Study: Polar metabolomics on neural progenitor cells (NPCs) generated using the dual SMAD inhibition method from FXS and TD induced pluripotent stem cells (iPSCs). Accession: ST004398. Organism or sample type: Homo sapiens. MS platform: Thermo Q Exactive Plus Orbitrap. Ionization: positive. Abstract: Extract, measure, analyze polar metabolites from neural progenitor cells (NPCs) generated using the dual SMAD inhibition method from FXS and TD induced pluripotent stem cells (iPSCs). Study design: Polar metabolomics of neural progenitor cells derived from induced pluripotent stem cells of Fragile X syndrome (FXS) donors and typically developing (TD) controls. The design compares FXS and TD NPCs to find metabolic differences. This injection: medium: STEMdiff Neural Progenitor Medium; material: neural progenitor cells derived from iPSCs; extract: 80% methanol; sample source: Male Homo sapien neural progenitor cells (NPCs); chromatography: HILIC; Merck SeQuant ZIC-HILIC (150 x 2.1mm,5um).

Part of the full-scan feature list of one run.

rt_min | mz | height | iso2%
6.61 | 269.210 | 6.6e4 | -
6.63 | 116.682 | 4.3e5 | -
6.63 | 390.148 | 1.8e5 | -
6.63 | 378.132 | 1.8e5 | -
6.63 | 234.982 | 1.3e5 | -
6.63 | 162.998 | 1.3e5 | -
6.63 | 79.042 | 1.1e5 | -
6.63 | 231.133 | 1.0e5 | -
6.63 | 176.008 | 9.9e4 | -
6.63 | 156.138 | 9.4e4 | -
6.63 | 400.114 | 9.2e4 | -
6.66 | 368.166 | 4.0e5 | -
6.66 | 116.375 | 1.8e5 | -
6.66 | 310.107 | 1.6e5 | -
6.66 | 198.124 | 1.2e5 | -
6.66 | 142.086 | 1.2e5 | -
6.66 | 194.102 | 7.6e4 | -
6.68 | 116.681 | 5.5e5 | -
6.68 | 115.466 | 5.2e5 | -
6.68 | 327.158 | 4.1e5 | -
6.68 | 138.052 | 3.8e5 | -
6.68 | 133.079 | 2.8e5 | -
6.68 | 297.079 | 2.8e5 | -
6.68 | 80.050 | 1.9e5 | -
6.68 | 434.176 | 1.7e5 | -
6.68 | 384.143 | 1.7e5 | -
6.68 | 337.178 | 1.6e5 | -
6.68 | 160.097 | 1.2e5 | -
6.68 | 103.087 | 8.2e4 | -
6.68 | 220.925 | 8.1e4 | -
6.70 | 98.060 | 3.2e5 | -
6.70 | 220.093 | 2.6e5 | -
6.70 | 115.767 | 1.3e5 | -
6.70 | 200.027 | 1.1e5 | -
6.73 | 241.154 | 3.0e5 | -
6.73 | 211.105 | 1.6e5 | -
6.73 | 242.019 | 1.5e5 | -
6.73 | 398.232 | 1.5e5 | -
6.73 | 167.093 | 1.2e5 | -
6.73 | 315.272 | 9.1e4 | -
6.73 | 200.201 | 8.6e4 | -
6.73 | 284.294 | 6.7e4 | -
6.73 | 209.069 | 6.1e4 | -
6.75 | 124.041 | 1.6e5 | -
6.75 | 261.120 | 1.0e5 | -
6.75 | 158.093 | 1.0e5 | -
6.75 | 154.134 | 8.0e4 | -
6.75 | 448.290 | 7.4e4 | -
6.75 | 428.275 | 7.1e4 | -
6.77 | 95.050 | 2.7e5 | -
6.77 | 133.101 | 1.9e5 | -
6.77 | 170.092 | 1.9e5 | -
6.77 | 458.169 | 1.3e5 | -
6.77 | 142.123 | 1.1e5 | -
6.77 | 144.102 | 1.0e5 | -
6.77 | 166.046 | 7.2e4 | -
6.80 | 250.051 | 5.3e5 | -
6.80 | 118.065 | 2.2e5 | -
6.80 | 193.095 | 1.5e5 | -
6.80 | 203.223 | 1.3e5 | -
6.80 | 102.067 | 9.2e4 | -
6.80 | 82.014 | 8.4e4 | -
6.80 | 260.058 | 8.0e4 | -
6.80 | 332.331 | 6.2e4 | -
6.80 | 225.196 | 6.1e4 | -
6.80 | 214.253 | 6.0e4 | -
6.80 | 174.998 | 5.8e4 | -
6.80 | 457.190 | 5.0e4 | -
6.82 | 206.102 | 1.3e5 | -
6.82 | 164.093 | 1.0e5 | -
6.82 | 516.426 | 8.8e4 | -
6.82 | 173.082 | 7.4e4 | -
6.82 | 382.876 | 7.2e4 | -
6.82 | 244.097 | 7.2e4 | -
6.82 | 228.196 | 6.4e4 | -
6.82 | 219.134 | 5.4e4 | -
6.82 | 142.097 | 4.7e4 | -
6.84 | 286.103 | 1.2e5 | -
6.84 | 288.203 | 1.2e5 | -
6.84 | 248.027 | 1.1e5 | -
6.84 | 135.066 | 8.5e4 | -
6.84 | 239.128 | 8.5e4 | -
6.84 | 663.453 | 6.9e4 | -
6.84 | 365.105 | 5.4e4 | -
6.87 | 166.064 | 1.1e5 | -
6.87 | 83.086 | 1.1e5 | -
6.87 | 85.040 | 9.2e4 | -
6.87 | 285.069 | 9.1e4 | -
6.87 | 193.108 | 8.8e4 | -
6.87 | 150.103 | 8.4e4 | -
6.87 | 186.112 | 6.8e4 | -
6.87 | 175.119 | 6.5e4 | -
6.87 | 162.076 | 5.9e4 | -
6.87 | 385.219 | 5.2e4 | -
6.87 | 184.108 | 4.9e4 | -
6.89 | 94.065 | 5.8e4 | -
6.89 | 135.080 | 5.8e4 | -
6.89 | 120.056 | 5.0e4 | -
6.89 | 111.081 | 3.9e4 | -
6.92 | 126.103 | 9.7e4 | -
6.92 | 120.972 | 7.7e4 | -
6.92 | 143.154 | 5.8e4 | -
6.92 | 115.050 | 5.7e4 | -
6.94 | 107.061 | 3.5e5 | -
6.94 | 224.058 | 1.4e5 | -
6.94 | 138.103 | 8.4e4 | -
6.94 | 121.076 | 7.9e4 | -
6.94 | 150.066 | 6.9e4 | -
6.94 | 105.074 | 6.4e4 | -
6.94 | 123.092 | 6.3e4 | -
6.94 | 154.990 | 6.0e4 | -
6.94 | 262.128 | 5.3e4 | -
6.94 | 150.058 | 4.8e4 | -
6.94 | 137.984 | 4.3e4 | -
6.94 | 230.113 | 4.3e4 | -
6.96 | 407.269 | 2.6e5 | -
6.96 | 255.101 | 2.0e5 | -
6.96 | 163.133 | 1.8e5 | -
6.96 | 277.082 | 1.0e5 | -
6.96 | 532.439 | 9.3e4 | -
6.96 | 343.233 | 9.2e4 | -
6.96 | 416.373 | 8.8e4 | -
6.96 | 142.061 | 7.4e4 | -
6.96 | 298.346 | 7.2e4 | -
6.96 | 180.102 | 7.1e4 | -
6.96 | 396.916 | 7.1e4 | -
6.96 | 205.086 | 7.0e4 | -
6.96 | 89.060 | 6.2e4 | -
6.96 | 322.910 | 6.1e4 | -
6.96 | 150.027 | 4.7e4 | -
6.96 | 199.170 | 4.7e4 | -
6.99 | 234.185 | 1.0e5 | -
6.99 | 120.089 | 5.1e4 | -
6.99 | 325.143 | 4.3e4 | -
7.01 | 350.101 | 3.2e5 | -
7.01 | 233.063 | 2.3e5 | -
7.01 | 144.927 | 2.2e5 | -
7.01 | 160.116 | 1.1e5 | -
7.01 | 165.067 | 1.0e5 | -
7.01 | 133.097 | 9.5e4 | -
7.01 | 180.138 | 7.1e4 | -
7.01 | 124.044 | 6.3e4 | -
7.01 | 161.092 | 6.0e4 | -
7.01 | 103.039 | 5.8e4 | -
7.01 | 156.991 | 5.5e4 | -
7.01 | 174.112 | 5.1e4 | -
7.01 | 176.143 | 4.7e4 | -
7.03 | 388.341 | 1.8e5 | -
7.03 | 123.067 | 1.4e5 | -
7.03 | 212.164 | 1.0e5 | -
7.03 | 94.045 | 6.8e4 | -
7.03 | 313.175 | 6.8e4 | -
7.03 | 436.341 | 6.7e4 | -
7.03 | 380.148 | 6.1e4 | -
7.03 | 223.173 | 5.6e4 | -
7.03 | 172.146 | 5.3e4 | -
7.03 | 187.108 | 4.9e4 | -
7.03 | 628.373 | 4.6e4 | -
7.03 | 214.032 | 4.5e4 | -
7.06 | 371.113 | 2.2e5 | -
7.06 | 242.175 | 1.8e5 | -
7.06 | 372.083 | 1.4e5 | -
7.06 | 134.081 | 9.7e4 | -
7.06 | 408.272 | 8.6e4 | -
7.06 | 186.944 | 7.7e4 | -
7.06 | 560.470 | 7.2e4 | -
7.06 | 186.160 | 6.0e4 | -
7.06 | 286.237 | 5.6e4 | -
7.06 | 161.114 | 5.4e4 | -
7.06 | 164.930 | 5.3e4 | -
7.06 | 760.584 | 4.7e4 | -
7.06 | 177.077 | 4.4e4 | -
7.06 | 226.122 | 4.3e4 | -
7.08 | 146.980 | 1.8e5 | -
7.08 | 128.107 | 1.3e5 | -
7.08 | 101.060 | 1.0e5 | -
7.08 | 153.077 | 9.6e4 | -
7.08 | 89.035 | 8.9e4 | -
7.08 | 218.113 | 8.1e4 | -
7.08 | 141.102 | 7.9e4 | -
7.08 | 365.105 | 7.3e4 | -
7.08 | 474.893 | 6.7e4 | -
7.08 | 144.077 | 6.6e4 | -
7.11 | 146.124 | 5.6e5 | -
7.11 | 146.122 | 5.1e5 | -
7.11 | 147.115 | 2.8e5 | -
7.11 | 146.107 | 1.5e5 | -
7.11 | 146.127 | 1.4e5 | -
7.11 | 146.133 | 1.1e5 | -
7.11 | 132.121 | 1.1e5 | -
7.11 | 162.100 | 1.0e5 | -
7.11 | 162.124 | 8.5e4 | -
7.11 | 146.062 | 7.2e4 | -
7.11 | 82.066 | 6.6e4 | -
7.11 | 307.026 | 6.4e4 | -
7.11 | 177.051 | 5.8e4 | -
7.13 | 164.082 | 9.5e4 | -
7.13 | 157.170 | 7.1e4 | -
7.13 | 191.093 | 6.7e4 | -
7.13 | 173.165 | 5.5e4 | -
7.15 | 89.108 | 5.5e5 | -
7.15 | 97.992 | 1.7e5 | -
7.15 | 249.108 | 1.5e5 | -
7.15 | 165.051 | 1.4e5 | -
7.15 | 230.027 | 1.1e5 | -
7.15 | 356.094 | 9.8e4 | -
7.15 | 155.081 | 8.8e4 | -
7.15 | 158.165 | 8.2e4 | -
7.15 | 161.111 | 7.7e4 | -
7.15 | 107.071 | 6.3e4 | -
7.15 | 120.102 | 5.0e4 | -
7.15 | 205.108 | 4.2e4 | -
7.18 | 385.128 | 4.9e5 | -
7.18 | 244.129 | 2.4e5 | -
7.18 | 117.102 | 2.4e5 | -
7.18 | 198.089 | 1.9e5 | -
7.18 | 274.187 | 1.5e5 | -
7.18 | 232.042 | 1.3e5 | -
7.18 | 243.109 | 8.5e4 | -
7.18 | 222.097 | 6.5e4 | -
7.18 | 140.107 | 6.0e4 | -
7.18 | 155.107 | 5.4e4 | -
7.18 | 230.175 | 5.3e4 | -
7.18 | 141.091 | 4.7e4 | -
7.20 | 139.018 | 2.9e5 | -
7.20 | 181.008 | 2.6e5 | -
7.20 | 314.084 | 1.3e5 | -
7.20 | 330.073 | 6.5e4 | -
7.20 | 186.221 | 6.4e4 | -
7.20 | 169.097 | 5.7e4 | -
7.20 | 227.200 | 4.6e4 | -
7.20 | 168.138 | 3.9e4 | -
7.22 | 213.123 | 2.3e5 | -
7.22 | 274.092 | 1.5e5 | -
7.22 | 362.101 | 6.8e4 | -
7.25 | 188.035 | 1.8e5 | -
7.25 | 141.051 | 1.7e5 | -
7.25 | 149.026 | 1.1e5 | -
7.25 | 128.082 | 1.1e5 | -
7.25 | 141.066 | 1.1e5 | -
7.25 | 175.108 | 9.6e4 | -
7.25 | 252.144 | 7.5e4 | -
7.25 | 167.081 | 4.4e4 | -
7.27 | 204.098 | 9.7e4 | -
7.27 | 115.050 | 5.3e4 | -
7.27 | 132.077 | 5.0e4 | -
7.27 | 105.045 | 4.7e4 | -
7.27 | 168.123 | 4.7e4 | -
7.30 | 101.017 | 4.6e5 | -
7.30 | 112.112 | 7.7e4 | -
7.30 | 168.113 | 5.1e4 | -
7.30 | 181.108 | 4.4e4 | -
7.32 | 284.197 | 2.4e5 | -
7.32 | 339.264 | 1.9e5 | -
7.32 | 202.071 | 1.6e5 | -
7.32 | 402.094 | 1.2e5 | -
7.32 | 137.071 | 1.0e5 | -
7.32 | 347.017 | 9.2e4 | -
7.32 | 224.112 | 8.7e4 | -
7.32 | 340.099 | 7.5e4 | -
7.32 | 143.154 | 6.1e4 | -
7.32 | 158.118 | 6.0e4 | -
7.32 | 199.169 | 5.4e4 | -
7.32 | 211.133 | 5.4e4 | -
7.32 | 159.149 | 4.8e4 | -
7.34 | 195.088 | 2.3e5 | -
7.34 | 279.118 | 1.9e5 | -
7.34 | 215.154 | 1.8e5 | -
7.34 | 425.169 | 1.3e5 | -
7.34 | 176.092 | 7.0e4 | -
7.34 | 362.211 | 6.8e4 | -
7.34 | 141.077 | 6.3e4 | -
7.34 | 256.979 | 5.4e4 | -
7.34 | 348.980 | 5.0e4 | -
7.34 | 120.056 | 4.7e4 | -
7.34 | 81.070 | 4.0e4 | -
7.34 | 124.112 | 3.8e4 | -
7.37 | 291.021 | 4.5e5 | -
7.37 | 380.112 | 3.3e5 | -
7.37 | 406.132 | 1.1e5 | -
7.37 | 285.013 | 1.0e5 | -
7.37 | 253.103 | 9.6e4 | -
7.37 | 277.089 | 8.2e4 | -
7.37 | 267.173 | 7.3e4 | -
7.37 | 246.181 | 6.5e4 | -
7.39 | 143.045 | 3.6e5 | -
7.39 | 98.985 | 2.9e5 | -
7.39 | 203.102 | 2.5e5 | -
7.39 | 173.021 | 2.4e5 | -
7.39 | 292.115 | 2.3e5 | -
7.39 | 117.066 | 1.9e5 | -
7.39 | 97.040 | 1.9e5 | -
7.39 | 325.035 | 1.6e5 | -
7.39 | 182.033 | 1.4e5 | -
7.39 | 241.032 | 1.2e5 | -
7.39 | 147.076 | 1.2e5 | -
7.39 | 235.092 | 1.1e5 | -
7.39 | 300.165 | 1.1e5 | -
7.39 | 140.011 | 9.7e4 | -
7.39 | 429.207 | 8.0e4 | -
7.39 | 118.069 | 6.1e4 | -
7.39 | 156.102 | 5.8e4 | -
7.39 | 212.081 | 5.3e4 | -
7.39 | 189.087 | 4.9e4 | -
7.42 | 309.042 | 4.4e5 | -
7.42 | 331.121 | 2.0e5 | -
7.42 | 384.149 | 1.4e5 | -
7.42 | 308.045 | 1.3e5 | -
7.42 | 410.095 | 1.3e5 | -
7.42 | 213.016 | 9.9e4 | -
7.42 | 387.019 | 9.0e4 | -
7.42 | 222.097 | 7.9e4 | -
7.42 | 330.129 | 7.6e4 | -
7.42 | 220.064 | 6.9e4 | -
7.42 | 289.048 | 6.5e4 | -
7.42 | 245.113 | 6.2e4 | -
7.42 | 260.123 | 5.9e4 | -
7.42 | 400.244 | 5.9e4 | -
7.42 | 227.102 | 5.9e4 | -
7.42 | 488.394 | 4.6e4 | -
7.42 | 206.103 | 4.4e4 | -
7.44 | 168.077 | 2.6e5 | -
7.44 | 382.063 | 2.4e5 | -
7.44 | 254.069 | 2.3e5 | -
7.44 | 82.945 | 1.7e5 | -
7.44 | 213.094 | 1.0e5 | -
7.44 | 138.055 | 9.2e4 | -
7.44 | 351.031 | 9.2e4 | -
7.44 | 373.150 | 8.2e4 | -
7.44 | 155.118 | 8.2e4 | -
7.44 | 374.155 | 7.4e4 | -
7.44 | 126.895 | 7.2e4 | -
7.44 | 188.018 | 6.5e4 | -
7.44 | 171.138 | 5.8e4 | -
7.44 | 310.087 | 4.3e4 | -
7.44 | 216.123 | 4.0e4 | -
7.46 | 80.948 | 4.7e5 | -
7.46 | 303.090 | 4.1e5 | -
7.46 | 251.039 | 3.4e5 | -
7.46 | 286.063 | 3.1e5 | -
7.46 | 225.071 | 2.1e5 | -
7.46 | 226.109 | 1.3e5 | -
7.46 | 96.922 | 1.2e5 | -
7.46 | 209.083 | 1.2e5 | -
7.46 | 408.060 | 1.1e5 | -
7.46 | 269.049 | 1.1e5 | -
7.46 | 233.028 | 1.1e5 | -
7.46 | 142.948 | 9.8e4 | -
7.46 | 330.083 | 8.1e4 | -
7.46 | 158.981 | 7.7e4 | -
7.46 | 173.062 | 7.4e4 | -
7.46 | 124.897 | 6.8e4 | -
7.46 | 217.894 | 6.7e4 | -
7.46 | 250.042 | 6.6e4 | -
7.46 | 407.063 | 6.2e4 | -
7.46 | 94.066 | 5.6e4 | -
7.49 | 165.076 | 4.4e5 | -
7.49 | 267.137 | 3.3e5 | -
7.49 | 147.065 | 3.0e5 | -
7.49 | 111.044 | 3.0e5 | -
7.49 | 83.050 | 2.6e5 | -
7.49 | 391.960 | 2.0e5 | -
7.49 | 99.044 | 1.4e5 | -
7.49 | 264.108 | 1.1e5 | -
7.49 | 200.113 | 8.9e4 | -
7.49 | 188.092 | 8.5e4 | -
7.49 | 182.048 | 8.4e4 | -
7.49 | 81.034 | 8.2e4 | -
7.49 | 241.101 | 7.6e4 | -
7.49 | 447.172 | 7.3e4 | -
7.49 | 164.930 | 7.0e4 | -
7.49 | 311.090 | 6.0e4 | -
7.49 | 215.897 | 5.6e4 | -
7.51 | 212.087 | 1.2e5 | -
7.51 | 198.965 | 9.6e4 | -
7.51 | 251.070 | 6.2e4 | -
7.51 | 212.109 | 5.6e4 | -
7.53 | 313.983 | 3.1e5 | -
7.53 | 236.150 | 2.3e5 | -
7.53 | 230.186 | 1.5e5 | -
7.53 | 208.045 | 1.2e5 | -
7.53 | 192.086 | 1.1e5 | -
7.53 | 275.135 | 1.0e5 | -
7.53 | 312.987 | 9.7e4 | -
7.53 | 350.101 | 7.7e4 | -
7.53 | 176.961 | 5.2e4 | -
7.53 | 365.206 | 3.9e4 | -
7.56 | 219.097 | 4.8e5 | -
7.56 | 174.087 | 2.0e5 | -
7.56 | 191.066 | 4.8e4 | -
7.58 | 241.129 | 3.8e5 | -
7.58 | 248.113 | 1.9e5 | -
7.58 | 175.090 | 6.5e4 | -
7.58 | 190.050 | 6.2e4 | -
7.58 | 144.029 | 5.8e4 | -
7.58 | 269.976 | 4.5e4 | -
7.58 | 187.097 | 3.8e4 | -
7.61 | 223.075 | 5.4e5 | -
7.61 | 169.050 | 8.4e4 | -
7.61 | 216.086 | 5.2e4 | -
